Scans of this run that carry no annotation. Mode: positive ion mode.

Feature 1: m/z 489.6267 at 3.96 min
{"mz": [80.0541, 87.0418, 89.0588, 102.0677, 111.0711, 117.0924, 124.0791, 131.0688, 133.0852, 134.0883, 144.0750, 146.0944, 155.0976, 166.0896, 168.1068, 175.0963, 177.1111, 178.1152, 188.1052, 199.1256, 210.1156, 219.1234, 221.1390, 232.1259, 243.1529, 265.1648],
 "intensity": [180, 95, 939, 370, 44, 62, 367, 57, 999, 31, 106, 213, 390, 78, 81, 51, 486, 49, 67, 241, 59, 42, 203, 57, 51, 72]}

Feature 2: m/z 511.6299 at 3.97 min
{"mz": [80.0533, 87.0416, 89.0588, 90.0619, 102.0666, 124.0789, 133.0853, 134.0870, 144.0773, 146.0919, 155.1008, 166.0909, 175.0952, 177.1108, 178.1145, 188.1041, 190.1209, 199.1233, 210.1173, 212.1339, 221.1378, 232.1279, 243.1482, 254.1441, 265.1607, 276.1574, 280.1539, 309.1835],
 "intensity": [117, 108, 915, 61, 145, 89, 999, 52, 278, 98, 129, 202, 78, 568, 72, 200, 64, 121, 191, 54, 294, 204, 114, 109, 93, 64, 52, 60]}

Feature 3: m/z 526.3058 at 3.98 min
{"mz": [80.0537, 87.0425, 89.0582, 90.0637, 102.0669, 117.0896, 124.0813, 133.0850, 144.0738, 155.0998, 166.0912, 175.0948, 177.1119, 178.1101, 188.1030, 199.1254, 210.1173, 221.1410, 232.1295, 254.1379, 265.1544, 276.1558, 279.8229, 412.2821, 520.6336, 520.9651],
 "intensity": [112, 75, 917, 118, 119, 75, 101, 999, 161, 187, 269, 77, 621, 95, 257, 90, 388, 103, 261, 152, 86, 86, 75, 88, 136, 72]}

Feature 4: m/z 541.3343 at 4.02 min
{"mz": [80.0531, 87.0424, 89.0589, 102.0660, 124.0798, 133.0845, 134.0886, 144.0774, 146.0922, 148.0032, 155.0984, 166.0891, 168.1062, 177.1117, 188.1033, 199.1250, 210.1124, 221.1383, 222.1401, 232.1279, 243.1520, 254.1417, 265.1609, 276.1532, 413.2651, 525.2784, 538.2864, 539.2960],
 "intensity": [90, 91, 999, 188, 267, 885, 99, 183, 214, 132, 296, 311, 86, 730, 323, 199, 106, 443, 94, 194, 235, 167, 108, 109, 74, 72, 104, 78]}

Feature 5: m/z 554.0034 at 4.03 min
{"mz": [80.0549, 87.0423, 89.0588, 102.0680, 117.0928, 124.0816, 133.0848, 144.0770, 146.0940, 155.0996, 166.0889, 168.1065, 177.1111, 178.1157, 188.1002, 199.1260, 210.1176, 221.1366, 232.1279, 243.1539, 254.1452, 298.1668, 301.8479, 500.2149, 548.3386, 548.6628, 549.9828, 550.3182],
 "intensity": [74, 78, 999, 155, 131, 103, 825, 193, 131, 210, 175, 84, 659, 72, 144, 178, 174, 260, 79, 114, 103, 77, 73, 77, 82, 135, 100, 131]}

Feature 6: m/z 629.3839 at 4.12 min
{"mz": [80.0541, 87.0420, 89.0590, 102.0677, 117.0904, 124.0810, 133.0853, 144.0771, 146.0937, 155.1004, 166.0889, 168.1078, 175.0931, 177.1125, 188.1040, 199.1249, 210.1166, 221.1373, 232.1306, 243.1485, 254.1440, 265.1642, 276.1566, 309.1883, 397.2425, 622.0356, 622.3745, 627.3755],
 "intensity": [88, 66, 755, 147, 96, 164, 999, 160, 83, 83, 139, 70, 52, 659, 120, 147, 82, 271, 90, 134, 105, 78, 61, 57, 79, 56, 83, 81]}

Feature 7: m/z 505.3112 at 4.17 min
{"mz": [80.0538, 87.0425, 89.0587, 90.0634, 102.0674, 117.0922, 124.0805, 131.0688, 133.0848, 144.0760, 146.0936, 155.0990, 164.1013, 166.0899, 168.1075, 175.0981, 177.1113, 188.1037, 190.1176, 199.1264, 210.1165, 221.1365, 232.1289, 240.1183, 265.1617, 309.1923, 437.2331, 479.2501],
 "intensity": [97, 108, 999, 53, 231, 39, 259, 60, 939, 149, 273, 300, 67, 128, 151, 46, 511, 190, 49, 147, 82, 247, 95, 40, 51, 58, 42, 44]}

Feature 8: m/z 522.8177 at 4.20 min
{"mz": [80.0538, 87.0431, 89.0583, 90.0617, 102.0662, 117.0903, 124.0793, 131.0685, 133.0854, 134.0872, 144.0761, 146.0939, 155.0981, 166.0895, 168.1068, 175.0937, 177.1121, 188.1049, 190.1204, 199.1278, 210.1163, 221.1366, 232.1309, 243.1504, 265.1647],
 "intensity": [227, 180, 877, 57, 224, 55, 346, 41, 999, 49, 110, 174, 220, 73, 103, 59, 523, 76, 66, 103, 44, 189, 41, 34, 71]}

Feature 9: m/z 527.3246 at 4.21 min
{"mz": [80.0523, 87.0418, 89.0588, 102.0671, 124.0811, 133.0850, 134.0891, 144.0766, 146.0927, 155.0968, 166.0897, 168.1059, 175.0944, 177.1111, 188.1046, 190.1183, 199.1262, 210.1162, 221.1392, 232.1313, 239.1497, 254.1436, 265.1394, 276.1565, 283.1739, 307.1693, 393.2055, 525.2844],
 "intensity": [132, 49, 940, 224, 298, 999, 60, 95, 240, 201, 98, 91, 81, 590, 107, 44, 166, 58, 326, 81, 61, 43, 62, 51, 46, 42, 50, 63]}

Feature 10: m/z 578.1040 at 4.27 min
{"mz": [80.0539, 87.0426, 89.0588, 90.0611, 102.0669, 117.0904, 124.0803, 133.0852, 134.0889, 144.0763, 146.0935, 155.0990, 164.1049, 166.0893, 168.1071, 175.0954, 177.1111, 178.1157, 188.1049, 190.1199, 199.1266, 210.1170, 221.1375, 232.1261, 243.1520, 254.1382, 265.1660, 309.1935],
 "intensity": [245, 173, 767, 38, 310, 51, 368, 999, 49, 65, 238, 340, 51, 69, 154, 65, 572, 42, 55, 62, 209, 45, 269, 37, 120, 39, 96, 42]}

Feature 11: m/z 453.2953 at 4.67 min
{"mz": [80.0538, 89.0580, 111.0566, 133.0868, 144.0792, 157.0605, 164.0503, 178.1596, 189.1213, 196.0882, 205.0924, 206.1173, 210.1107, 213.0403, 219.7804, 227.0895, 235.0048, 238.1014, 272.0543, 334.6936, 334.8686, 335.9929, 336.2244, 354.1730, 367.1713, 395.2212, 424.2695, 453.2976],
 "intensity": [29, 86, 83, 141, 44, 270, 29, 28, 33, 45, 27, 33, 29, 36, 49, 29, 31, 27, 34, 33, 28, 33, 39, 29, 34, 31, 29, 999]}

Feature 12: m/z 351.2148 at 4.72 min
{"mz": [93.0701, 95.0819, 117.0660, 123.0792, 124.0772, 158.9702, 179.0884, 180.0835, 181.1232, 189.1129, 196.1436, 207.1149, 207.1331, 212.0359, 241.1451, 248.1741, 249.1460, 260.1909, 263.1361, 273.0627, 278.1436, 279.1514, 294.1441, 306.2394, 314.2474, 334.2293, 349.1967, 351.2117],
 "intensity": [93, 71, 62, 159, 68, 88, 57, 96, 76, 62, 74, 91, 76, 71, 54, 82, 102, 57, 71, 71, 119, 74, 65, 76, 74, 93, 589, 999]}

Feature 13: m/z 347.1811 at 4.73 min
{"mz": [117.0811, 119.0864, 125.0928, 135.1215, 141.1256, 147.1165, 151.0874, 155.1111, 159.0996, 163.1117, 167.1406, 168.1044, 169.1080, 171.1355, 173.1210, 181.1202, 184.1628, 185.0509, 188.1139, 210.1130, 225.1453, 263.1967, 269.1582, 293.2114, 295.2246, 302.6706, 330.2010, 347.1827],
 "intensity": [35, 51, 43, 38, 71, 38, 36, 64, 59, 38, 40, 35, 41, 41, 100, 38, 43, 54, 40, 40, 53, 44, 38, 54, 54, 41, 43, 999]}

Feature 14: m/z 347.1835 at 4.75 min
{"mz": [83.0853, 97.0999, 99.0840, 110.0598, 114.0713, 122.0608, 123.0807, 124.0830, 125.0532, 141.1283, 153.8970, 155.0864, 161.0991, 168.1078, 171.1600, 177.1246, 184.1648, 186.1841, 211.0632, 220.1345, 223.0961, 233.0788, 233.1648, 259.2145, 261.1477, 317.2068, 331.2020, 347.1822],
 "intensity": [61, 55, 65, 54, 52, 54, 88, 55, 79, 80, 47, 49, 46, 57, 52, 49, 87, 50, 41, 50, 43, 43, 52, 54, 71, 44, 52, 999]}

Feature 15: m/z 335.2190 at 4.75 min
{"mz": [95.0836, 121.0954, 133.0827, 142.0943, 143.1123, 149.1322, 155.0380, 155.0581, 160.0876, 193.9773, 197.1313, 200.0521, 209.1117, 227.2008, 233.2237, 237.1110, 273.2092, 287.1670, 299.1992, 300.2025, 306.1705, 313.1359, 316.1623, 316.2764, 318.2226, 327.7301, 333.1917, 335.2222],
 "intensity": [90, 60, 75, 55, 70, 68, 83, 70, 73, 83, 63, 73, 50, 58, 60, 80, 48, 53, 63, 73, 58, 73, 50, 65, 63, 53, 130, 999]}

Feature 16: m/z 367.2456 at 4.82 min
{"mz": [107.0833, 123.0824, 154.0555, 154.0746, 189.1138, 191.1514, 193.0457, 195.0981, 197.1113, 217.0856, 219.1460, 223.0999, 241.1970, 249.1086, 250.1205, 250.9956, 260.1288, 267.0594, 293.1675, 308.1938, 330.1984, 332.0155, 348.1555, 348.2937, 350.2219, 351.1892, 365.1985, 367.2452],
 "intensity": [23, 35, 32, 26, 36, 25, 24, 190, 21, 35, 21, 26, 25, 66, 35, 23, 25, 24, 22, 34, 42, 30, 22, 26, 46, 65, 83, 999]}

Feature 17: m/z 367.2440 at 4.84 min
{"mz": [88.0477, 89.0638, 121.0313, 137.0965, 147.1051, 151.1584, 181.2268, 195.0967, 197.0996, 208.1065, 221.0596, 221.1201, 234.1232, 239.1331, 245.2134, 249.1070, 252.0988, 269.1427, 276.1380, 305.1719, 315.8627, 349.1367, 350.1424, 351.2436, 354.2120, 357.2322, 365.1963, 367.2469],
 "intensity": [56, 59, 52, 59, 92, 63, 82, 251, 68, 56, 61, 61, 52, 49, 59, 143, 71, 52, 52, 71, 80, 122, 52, 110, 56, 59, 167, 999]}

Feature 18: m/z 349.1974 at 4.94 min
{"mz": [81.0698, 91.0523, 129.1004, 145.0509, 151.1307, 157.1234, 165.0596, 173.1240, 181.0642, 203.1427, 205.0086, 220.0945, 233.0444, 258.0903, 258.1470, 269.1513, 277.1352, 278.1426, 298.1191, 298.2387, 304.1614, 317.6689, 327.1719, 329.7162, 331.1628, 347.1873, 347.2256, 349.1964],
 "intensity": [37, 54, 49, 48, 46, 34, 32, 28, 31, 28, 34, 28, 34, 43, 57, 31, 60, 37, 38, 32, 49, 66, 29, 34, 29, 49, 35, 999]}

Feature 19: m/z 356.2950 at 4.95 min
{"mz": [95.0892, 119.0898, 126.1255, 139.1154, 149.0961, 149.1344, 154.1241, 168.1032, 175.1198, 177.1258, 180.1345, 181.1513, 187.0365, 187.1469, 189.1624, 213.1030, 228.1602, 229.0340, 255.2024, 309.1057, 310.1837, 312.1332, 314.0893, 319.1402, 321.2545, 329.1827, 339.2657, 356.2960],
 "intensity": [136, 105, 92, 92, 88, 139, 95, 197, 99, 258, 95, 119, 166, 92, 146, 109, 92, 136, 116, 95, 129, 92, 95, 99, 102, 129, 105, 999]}

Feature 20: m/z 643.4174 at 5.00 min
{"mz": [89.0607, 102.0672, 124.0809, 133.0865, 177.1135, 188.1026, 190.1179, 329.1723, 333.2042, 334.2080, 335.2240, 337.2331],
 "intensity": [46, 84, 34, 83, 144, 48, 42, 51, 999, 130, 32, 61]}

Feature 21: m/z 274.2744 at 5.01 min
{"mz": [79.0512, 85.0634, 93.0669, 99.0832, 105.0658, 106.0795, 107.0477, 111.0821, 133.1038, 145.1049, 149.0953, 149.1288, 155.1029, 158.1192, 161.0971, 174.1312, 177.1267, 191.1406, 209.1770, 229.1924, 233.0817, 237.1805, 240.9432, 247.0209, 257.1916, 274.2764],
 "intensity": [36, 102, 39, 61, 38, 46, 32, 45, 57, 34, 41, 36, 32, 55, 29, 32, 48, 71, 45, 86, 29, 34, 43, 48, 52, 999]}

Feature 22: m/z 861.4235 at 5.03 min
{"mz": [133.0867, 175.0968, 190.1171, 257.0983, 341.1066, 341.1878, 350.1716, 395.0690, 420.1387, 421.1442, 457.7409, 471.2425, 530.3465, 542.3334, 550.0429, 590.1791, 624.8980, 645.2818, 653.3264, 776.7461, 800.3981, 801.3978, 842.4694, 855.7122, 856.5454, 858.4255, 859.4193, 861.4109],
 "intensity": [785, 330, 250, 312, 294, 268, 294, 259, 990, 526, 366, 383, 820, 285, 268, 259, 285, 259, 268, 259, 633, 473, 268, 277, 428, 277, 419, 999]}

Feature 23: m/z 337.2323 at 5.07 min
{"mz": [81.0306, 120.0763, 131.0826, 141.0662, 150.0607, 165.1279, 169.1245, 173.0894, 181.1246, 185.0889, 191.0835, 192.0892, 206.0922, 209.1252, 258.9971, 269.1006, 276.9859, 277.1731, 296.1480, 299.1732, 302.2095, 313.0943, 318.2005, 319.2237, 334.8866, 335.2197, 335.2997, 337.2344],
 "intensity": [209, 76, 65, 45, 51, 102, 82, 68, 93, 76, 62, 48, 65, 113, 99, 62, 45, 57, 74, 156, 57, 59, 74, 110, 74, 677, 57, 999]}

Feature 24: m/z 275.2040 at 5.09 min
{"mz": [83.0455, 99.0795, 117.0669, 125.1289, 126.0527, 131.0399, 133.0651, 133.0994, 134.0740, 135.0446, 157.0856, 161.1337, 162.0975, 163.1136, 175.0804, 175.1140, 175.1808, 177.1319, 193.1237, 201.1322, 212.2015, 226.1112, 230.1360, 230.1987, 233.1558, 239.1783, 256.2641, 275.2009],
 "intensity": [61, 64, 76, 82, 64, 88, 79, 79, 79, 82, 70, 168, 73, 107, 67, 94, 119, 180, 76, 219, 91, 134, 94, 82, 76, 70, 164, 999]}

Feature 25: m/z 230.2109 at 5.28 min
{"mz": [108.0833, 119.0874, 144.1150, 173.1361, 184.1995, 199.1330, 202.2158, 204.2226, 212.2113, 213.2444, 230.2126],
 "intensity": [48, 55, 74, 35, 50, 69, 414, 28, 55, 57, 999]}

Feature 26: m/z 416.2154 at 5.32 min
{"mz": [119.0844, 120.0873, 135.0795, 416.2160],
 "intensity": [999, 104, 152, 39]}

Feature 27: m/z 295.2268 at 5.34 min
{"mz": [79.0516, 81.0695, 83.0473, 95.0492, 95.0863, 97.1014, 99.0787, 105.0690, 107.0510, 113.0948, 117.0732, 123.1162, 131.0867, 135.0789, 149.0918, 151.1125, 153.1262, 155.1040, 173.1339, 231.2101, 241.1935, 242.1951, 259.2051, 277.2155, 278.2181, 279.2339, 293.2160, 295.2282],
 "intensity": [56, 83, 58, 51, 44, 108, 44, 58, 44, 125, 54, 49, 49, 52, 44, 117, 53, 53, 63, 46, 75, 46, 67, 744, 71, 64, 64, 999]}

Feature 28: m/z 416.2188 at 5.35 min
{"mz": [107.0828, 119.0849, 120.0884, 129.0525, 135.0798, 217.1670],
 "intensity": [32, 999, 174, 51, 133, 31]}

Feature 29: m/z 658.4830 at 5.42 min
{"mz": [99.0827, 115.0761, 117.0912, 130.0756, 133.0839, 155.1048, 164.0932, 168.1016, 175.1334, 176.1355, 177.1165, 193.1312, 198.0667, 199.1283, 233.1734, 234.1779, 251.8096, 272.1430, 291.2143, 292.2144, 295.2230, 327.1960, 331.1903, 335.2196, 351.2147, 382.2338, 562.8344, 655.3480],
 "intensity": [118, 103, 846, 82, 199, 113, 73, 86, 999, 97, 178, 88, 73, 73, 376, 82, 76, 80, 168, 90, 157, 86, 139, 126, 105, 86, 78, 250]}

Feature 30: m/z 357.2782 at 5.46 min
{"mz": [81.0664, 85.0282, 95.0834, 121.1134, 133.0660, 133.0985, 135.1145, 145.0960, 147.1169, 149.1337, 161.1334, 163.1512, 173.1287, 185.0574, 193.1234, 201.1600, 215.1757, 218.0837, 221.1532, 229.1933, 254.2693, 275.1989, 319.1907, 321.2575, 332.2029, 335.9817, 339.2771, 357.2799],
 "intensity": [46, 77, 70, 49, 102, 49, 73, 45, 83, 62, 102, 54, 62, 45, 105, 106, 83, 48, 128, 57, 45, 55, 55, 62, 45, 61, 81, 999]}

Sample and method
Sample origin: Homo sapiens
Acquired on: maXis
Preparation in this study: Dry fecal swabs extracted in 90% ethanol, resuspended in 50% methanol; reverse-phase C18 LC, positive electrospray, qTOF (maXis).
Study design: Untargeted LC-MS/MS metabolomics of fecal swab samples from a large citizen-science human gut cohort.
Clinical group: unhealthy (not otherwise specified)
Material: feces
Extract: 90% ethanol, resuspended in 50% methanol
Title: AmericanGut3K dataset
MassIVE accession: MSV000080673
